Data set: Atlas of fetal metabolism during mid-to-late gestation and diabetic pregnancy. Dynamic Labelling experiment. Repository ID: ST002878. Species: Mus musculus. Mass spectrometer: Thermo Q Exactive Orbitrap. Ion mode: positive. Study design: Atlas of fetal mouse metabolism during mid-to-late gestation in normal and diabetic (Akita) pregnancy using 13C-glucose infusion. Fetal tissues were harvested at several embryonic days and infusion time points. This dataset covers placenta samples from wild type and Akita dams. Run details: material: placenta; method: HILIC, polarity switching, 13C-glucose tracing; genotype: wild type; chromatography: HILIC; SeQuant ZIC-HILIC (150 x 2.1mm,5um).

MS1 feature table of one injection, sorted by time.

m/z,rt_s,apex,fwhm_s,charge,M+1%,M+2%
212.912,975,8.2e3,13,-,-,-
111.092,975,3.5e3,13,-,-,-
266.865,979,1.1e5,13,-,-,-
306.857,979,8.2e4,13,-,-,-
372.829,979,4.9e4,17,-,-,-
428.795,979,2.4e4,13,-,-,-
268.863,979,1.3e4,13,-,-,-
228.006,979,1.3e4,51,-,-,-
350.847,979,8.5e3,13,-,-,-
112.108,979,7.8e3,186,-,-,-
156.945,979,7.1e3,23,-,-,-
267.999,979,6.5e3,27,-,-,-
89.071,979,3.3e3,20,-,-,-
290.883,982,9.7e4,24,-,-,-
356.855,982,5.2e4,27,-,-,-
109.101,982,5.2e4,283,-,-,-
184.920,982,5.1e4,27,-,-,-
412.821,982,2.8e4,13,-,-,-
478.793,982,2.0e4,17,-,-,-
196.938,982,1.1e4,17,-,-,-
252.889,982,1.1e4,17,-,-,-
584.757,982,9.5e3,17,-,-,-
334.873,982,9.4e3,24,-,-,-
242.878,982,8.9e3,37,-,-,-
418.855,982,8.6e3,20,-,-,-
180.904,982,8.1e3,34,-,-,-
224.912,982,7.6e3,27,-,-,-
202.885,982,6.7e3,40,-,-,-
440.837,982,6.1e3,75,-,-,-
292.882,982,5.8e3,23,-,-,-
182.949,982,5.6e3,64,-,-,-
316.870,982,5.4e3,30,-,-,-
312.025,982,5.1e3,20,-,-,-
133.101,982,4.7e3,209,-,-,-
224.127,982,3.6e3,142,-,-,-
105.070,982,3.1e3,27,-,-,-
396.848,985,3.3e4,23,-,-,-
462.819,985,2.0e4,23,-,-,-
502.811,985,1.1e4,20,-,-,-
152.070,985,4.3e3,81,-,-,-
608.774,985,4.3e3,24,-,-,-
282.888,985,4.2e3,17,-,-,-
282.870,985,3.6e3,20,-,-,-
137.071,985,3.4e3,148,-,-,-
151.086,985,3.0e3,37,-,-,-
568.783,988,1.1e4,27,-,-,-
486.838,988,1.1e4,61,-,-,-
388.850,988,7.0e3,88,-,-,-
272.914,988,4.3e3,85,-,-,-
594.773,988,4.1e3,58,-,-,-
218.907,988,3.5e3,30,-,-,-
96.089,988,3.1e3,34,-,-,-
674.745,988,3.1e3,17,-,-,-
83.086,988,3.0e3,27,-,-,-
153.102,988,3.0e3,41,-,-,-
236.921,988,2.9e3,48,-,-,-
172.169,988,2.9e3,34,-,-,-
340.881,992,6.8e4,85,-,-,-
208.939,992,1.2e4,85,-,-,-
552.809,992,1.0e4,65,-,-,-
357.989,992,9.5e3,102,-,-,-
332.868,992,7.1e3,58,-,-,-
423.960,992,5.5e3,92,-,-,-
482.802,992,4.5e3,51,-,-,-
592.800,992,4.5e3,51,-,-,-
240.170,992,3.6e3,109,-,-,-
81.026,992,3.5e3,78,-,-,-
380.873,995,3.4e4,85,-,-,-
318.899,995,1.3e4,71,-,-,-
317.996,995,9.6e3,112,-,-,-
402.881,995,9.3e3,58,-,-,-
202.933,995,8.4e3,115,-,-,-
402.015,995,5.6e3,109,-,-,-
508.845,995,4.9e3,37,-,-,-
530.826,995,4.6e3,51,-,-,-
177.127,995,4.2e3,343,-,-,-
658.772,995,4.2e3,27,-,-,-
494.814,995,4.1e3,13,-,-,-
252.928,995,4.1e3,71,-,-,-
296.918,995,3.9e3,51,-,-,-
131.081,995,2.9e3,30,-,-,-
168.946,999,8.2e4,105,-,-,-
446.845,999,2.2e4,85,-,-,-
186.912,999,1.8e4,115,-,-,-
362.022,999,1.1e4,115,-,-,-
424.863,999,8.8e3,78,-,-,-
266.896,999,7.3e3,78,-,-,-
112.116,999,6.8e3,37,-,-,-
382.845,999,6.3e3,178,-,-,-
259.168,999,2.9e3,20,-,-,-
174.120,999,2.6e3,41,-,-,-
112.109,1002,6.4e3,41,-,-,-
235.921,1002,5.5e3,98,-,-,-
314.902,1002,4.8e3,68,-,-,-
168.138,1002,3.8e3,92,-,-,-
203.107,1002,3.7e3,88,-,-,-
138.066,1002,3.5e3,68,-,-,-
288.896,1002,3.2e3,75,-,-,-
332.184,1002,3.1e3,34,-,-,-
116.107,1002,3.0e3,27,-,-,-
